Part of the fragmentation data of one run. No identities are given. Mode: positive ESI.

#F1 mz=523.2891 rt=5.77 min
strong (>30%): 523.286
medium (5-30%): 103.034 117.092 135.116 147.116 159.064 182.057 184.072 188.103 189.122 197.028 197.066 199.170 203.178 204.179 206.064 221.153 237.122 245.186 265.156 294.995 321.249 341.198 343.218 383.665 403.272 461.254 463.267 464.266 465.253 484.264 487.349 520.218 520.315 521.270 521.326

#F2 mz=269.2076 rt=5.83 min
strong (>30%): 269.204
medium (5-30%): 117.068 135.075 151.139 223.190 244.728 265.252
weak (<5%): 163.146 193.094 210.193 210.961

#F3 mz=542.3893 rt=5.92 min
strong (>30%): 542.393
medium (5-30%): 89.059 103.036 105.070 117.090 132.094 133.087 141.158 149.099 151.075 179.028 191.099 199.866 207.116 254.138 260.163 265.172 270.143 271.804 301.221 307.178 321.232 365.263 386.207 467.317 477.276 479.292 489.348 491.332 525.374 536.999 539.273 539.312 539.391 540.279 540.376

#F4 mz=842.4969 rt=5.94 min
strong (>30%): 459.251 502.290 839.422
medium (5-30%): 87.043 89.058 133.086 144.077 231.135 233.191 371.247 441.240 460.244 481.280 503.292 504.315 539.294 545.334 599.308 721.676 781.350 809.076 810.413 840.423 842.503
weak (<5%): 131.063 251.193 287.176 323.842 339.224 357.241 457.201 465.518 659.353 693.772 838.511 840.710

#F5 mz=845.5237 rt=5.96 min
strong (>30%): 845.522
medium (5-30%): 459.255 502.287 503.297 781.367 841.386 841.563 842.390 843.397
weak (<5%): 89.058 121.101 131.070 159.115 171.114 175.147 177.110 180.096 209.128 257.131 276.157 280.213 391.184 399.237 460.242 542.278 601.310 639.901 662.334 703.850 722.344 722.417 757.811 763.929 782.385 841.492 842.573

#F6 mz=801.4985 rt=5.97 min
strong (>30%): 801.501
medium (5-30%): 797.565
weak (<5%): 89.059 121.066 131.067 133.085 140.084 165.915 177.116 184.110 203.141 225.133 230.110 235.183 291.243 298.172 351.225 375.202 397.171 433.189 451.225 461.241 504.981 508.764 614.327 639.411 645.358 652.432 729.402 738.370 797.391 798.415 798.456 798.545 799.437 799.482

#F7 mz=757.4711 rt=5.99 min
strong (>30%): 757.473
weak (<5%): 87.041 115.066 117.067 121.098 131.083 134.088 166.091 175.100 177.104 200.098 233.193 279.204 315.218 331.166 339.108 340.275 343.183 349.727 399.192 415.178 442.273 560.706 596.502 646.059 689.421 695.338 695.391 737.472 738.304 753.511 754.107 754.371 755.105 755.351 755.468

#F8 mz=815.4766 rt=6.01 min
strong (>30%): 815.479
medium (5-30%): 757.466
weak (<5%): 87.039 89.058 103.037 131.073 133.087 139.020 171.118 187.145 209.125 212.146 221.138 235.108 279.196 279.222 282.235 287.145 321.252 383.267 385.184 452.231 460.282 474.185 480.334 638.383 681.890 698.426 758.476 811.524 812.452 812.520 813.006 813.383 813.476 813.958

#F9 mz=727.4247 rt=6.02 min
strong (>30%): 727.425
medium (5-30%): 385.179 669.424
weak (<5%): 89.056 103.039 124.081 133.084 155.106 177.113 210.127 257.096 265.163 309.286 331.166 349.115 350.239 385.231 386.178 405.174 410.447 478.232 530.263 575.291 610.352 641.143 661.409 670.405 671.426 673.948 710.433 723.479 723.961 724.481 724.944 725.435 725.487

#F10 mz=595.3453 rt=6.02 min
strong (>30%): 595.345
weak (<5%): 89.058 102.067 103.038 113.061 127.145 133.083 134.088 157.040 168.105 171.802 177.116 188.071 199.087 210.113 247.203 266.165 275.211 277.220 298.167 311.322 313.253 345.151 356.885 361.147 385.207 390.182 395.221 458.868 537.336 538.341 556.374 577.125 592.378 593.322 593.412

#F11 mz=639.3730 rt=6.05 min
strong (>30%): 639.371
medium (5-30%): 89.058 133.084 581.378
weak (<5%): 119.083 137.132 146.087 166.096 185.036 190.116 200.104 210.117 221.144 229.064 232.135 241.825 247.205 265.161 271.206 276.846 295.170 339.724 340.221 495.251 516.052 579.329 582.373 600.374 626.353 636.365 636.407 637.354 637.392 637.720 637.867

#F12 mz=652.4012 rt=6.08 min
strong (>30%): 89.058 133.085 407.206 652.401
medium (5-30%): 121.067 124.081 134.090 155.104 165.088 166.092 175.096 177.111 188.103 210.111 247.209 254.140 265.159 281.163 289.692 295.164 307.175 309.184 318.208 331.169 336.874 452.226 495.248 569.311 591.318 638.369 641.424 646.735 647.062 647.725 650.744 650.882

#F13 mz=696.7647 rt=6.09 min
strong (>30%): 85.101 89.058 133.085 177.111 637.318 694.777 695.108 696.760
medium (5-30%): 121.062 134.087 144.077 159.098 185.134 190.117 199.123 209.110 221.137 232.131 243.144 247.202 255.209 270.843 291.231 311.206 311.705 315.234 335.256 397.241 398.245 407.197 457.250 517.273 577.299 638.335 689.094 693.464

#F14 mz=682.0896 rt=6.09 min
strong (>30%): 85.099 89.058 133.084 144.075 177.115 232.131 291.228 679.450 680.092 680.428 682.090
medium (5-30%): 87.041 117.090 121.064 124.082 131.068 155.099 166.088 168.106 188.100 199.124 221.135 243.153 247.204 292.235 301.841 333.215 377.232 407.194 623.352 674.421 674.753 676.410 678.412 678.938 679.410

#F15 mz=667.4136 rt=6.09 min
strong (>30%): 89.059 121.064 133.085 144.077 165.090 166.090 221.138 659.755 665.419 665.755 667.404
medium (5-30%): 87.041 90.063 124.084 131.067 155.102 177.113 199.120 210.118 243.149 247.200 254.144 276.163 287.140 287.175 311.202 323.202 408.230 463.300 507.282 551.303 595.332 661.405 664.452

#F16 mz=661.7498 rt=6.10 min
strong (>30%): 87.043 89.058 133.084 177.111 221.138
medium (5-30%): 85.099 102.068 117.085 121.063 124.080 127.143 131.073 144.078 147.079 155.099 165.088 168.103 190.119 199.125 210.112 219.121 243.151 247.204 254.142 265.165 291.230 311.203 335.257 353.213 407.203 451.226 495.255 539.278 659.411 659.714 659.911

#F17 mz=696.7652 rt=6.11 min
strong (>30%): 89.058 133.084 177.110 694.776 695.110 696.760
medium (5-30%): 85.100 87.041 90.062 102.066 121.063 127.145 131.070 144.075 166.090 188.103 210.118 221.138 232.127 247.203 254.140 255.213 265.161 333.221 397.240 407.210 451.229 457.250 517.270 637.319 657.385 689.090 689.430 691.757 694.439

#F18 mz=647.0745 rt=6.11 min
strong (>30%): 89.058 133.084 177.110 221.140
medium (5-30%): 80.053 85.100 87.043 102.066 117.089 121.063 124.081 127.145 131.069 144.077 146.093 155.097 165.090 166.088 168.106 175.095 188.101 190.117 199.124 210.116 243.148 247.205 265.164 289.187 291.232 309.188 311.205 355.225 407.200 451.232 495.257 644.698

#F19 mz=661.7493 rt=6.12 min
strong (>30%): 89.058 133.084 177.110
medium (5-30%): 80.053 85.100 87.042 102.068 121.063 124.080 127.146 131.067 134.089 144.075 146.090 147.080 155.097 165.090 166.089 175.098 188.104 199.126 210.120 221.138 232.130 243.149 247.205 248.208 254.141 265.161 291.232 292.235 335.259 355.236 407.201 451.228 659.379

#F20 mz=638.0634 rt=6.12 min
strong (>30%): 89.058 133.085 177.111 247.204 638.059
medium (5-30%): 85.098 87.041 117.090 121.064 124.078 144.077 146.093 155.096 165.089 166.088 199.120 210.121 221.136 232.130 243.153 254.143 265.158 276.154 291.231 333.205 407.205 408.214 451.229 495.256 613.340 630.398 632.053 632.383 636.071 636.407

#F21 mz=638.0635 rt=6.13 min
strong (>30%): 89.058 121.064 133.084 166.089 177.111 247.206 291.232 636.407 638.059
medium (5-30%): 85.100 87.043 124.080 127.146 134.087 144.075 146.092 147.080 155.099 165.089 175.092 188.101 199.124 210.117 221.136 254.143 289.189 311.202 333.220 355.234 363.176 407.201 451.229 495.254 630.397 632.715 636.073

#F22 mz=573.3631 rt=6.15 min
strong (>30%): 85.100 89.058 133.084 177.111 221.137
medium (5-30%): 80.053 87.042 102.067 117.090 121.063 124.079 127.147 131.070 134.087 144.075 146.093 147.080 149.094 155.098 165.089 166.090 168.106 175.094 188.103 199.125 209.114 232.130 243.148 247.205 265.159 289.188 291.231 311.201 407.203 451.230 495.254

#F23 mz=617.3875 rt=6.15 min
strong (>30%): 89.058 133.085 177.112
medium (5-30%): 80.054 85.099 87.042 102.066 117.089 121.063 124.080 127.146 131.068 144.075 146.093 147.079 155.098 165.090 166.088 168.106 175.096 199.123 209.112 210.116 221.138 232.128 243.153 247.206 254.144 265.162 291.230 311.200 333.212 407.204 451.226 495.253 540.004

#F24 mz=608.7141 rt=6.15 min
strong (>30%): 87.043 89.058 133.085 177.111 291.231
medium (5-30%): 85.100 102.067 121.064 124.079 127.146 144.075 146.095 147.079 155.098 165.090 166.090 168.108 188.101 209.116 210.117 221.137 232.128 247.204 254.142 276.155 289.189 311.202 333.213 407.202 451.230 495.254 602.694 603.036 606.714 607.054

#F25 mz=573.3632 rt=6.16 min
strong (>30%): 89.058 133.085 177.111
medium (5-30%): 80.054 85.099 87.043 102.067 117.089 121.064 124.080 127.146 131.069 134.089 144.074 146.093 155.098 165.089 166.089 168.105 175.094 188.103 190.119 199.125 209.119 210.116 221.138 232.130 243.152 247.205 254.146 265.163 291.231 311.203 333.217 451.232 495.258

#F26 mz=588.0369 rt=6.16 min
strong (>30%): 89.058 124.079 133.084 177.111 221.138 291.232
medium (5-30%): 80.054 85.100 87.042 102.067 117.089 121.064 127.146 131.069 144.075 146.094 147.078 155.097 165.091 166.089 168.107 175.097 188.099 190.120 199.126 209.117 210.116 229.196 232.129 243.151 247.205 265.160 311.206 333.216 407.204 451.230

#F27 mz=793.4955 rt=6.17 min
strong (>30%): 89.058 133.085 177.112 790.998 791.500
medium (5-30%): 87.043 121.063 124.079 131.069 144.076 147.080 155.097 166.089 175.095 221.136 243.150 247.205 265.165 291.231 309.189 335.257 407.203 451.229 782.990 789.523
weak (<5%): 80.053 102.066 117.091 134.087 146.094 178.114 273.220 353.215 750.430 750.924 782.483

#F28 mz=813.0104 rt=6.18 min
strong (>30%): 89.058 133.085 810.535 811.034 813.010
medium (5-30%): 85.099 87.042 121.064 131.068 144.077 165.090 175.096 177.110 199.124 221.137 247.206 248.211 265.166 287.178 291.230 309.193 407.203 451.230 495.256 802.022
weak (<5%): 102.067 127.146 146.093 147.078 166.089 222.136 243.150 317.245 335.258 772.934 804.505

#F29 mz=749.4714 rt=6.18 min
strong (>30%): 133.085 746.973 747.476
medium (5-30%): 85.099 87.043 89.058 117.090 131.069 155.099 165.090 175.095 177.110 199.125 221.136 243.150 247.205 265.166 287.177 291.231 738.461 738.963
weak (<5%): 102.066 121.063 124.080 127.146 134.089 146.093 147.079 227.203 309.192 335.257 397.243 407.203 451.231 495.256 746.449

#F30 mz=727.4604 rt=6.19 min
strong (>30%): 89.058 133.085 177.111 724.959 725.461
medium (5-30%): 80.053 85.099 87.042 102.066 117.091 121.064 124.080 127.146 131.069 155.097 165.089 166.090 175.095 199.123 221.137 227.198 243.152 247.204 265.164 291.230 292.235 335.256 397.245 451.226 495.257 716.447
weak (<5%): 309.190 353.218 407.206 724.437 724.877

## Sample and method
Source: Homo sapiens
Instrument: maXis impact HD
Preparation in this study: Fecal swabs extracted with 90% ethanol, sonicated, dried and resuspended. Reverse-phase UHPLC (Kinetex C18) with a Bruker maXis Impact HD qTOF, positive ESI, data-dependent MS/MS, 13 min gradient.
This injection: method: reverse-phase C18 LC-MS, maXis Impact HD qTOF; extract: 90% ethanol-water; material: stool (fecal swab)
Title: American Gut Phase 1 - Metabolomics
Tags: human, stool, fecal, metabolome
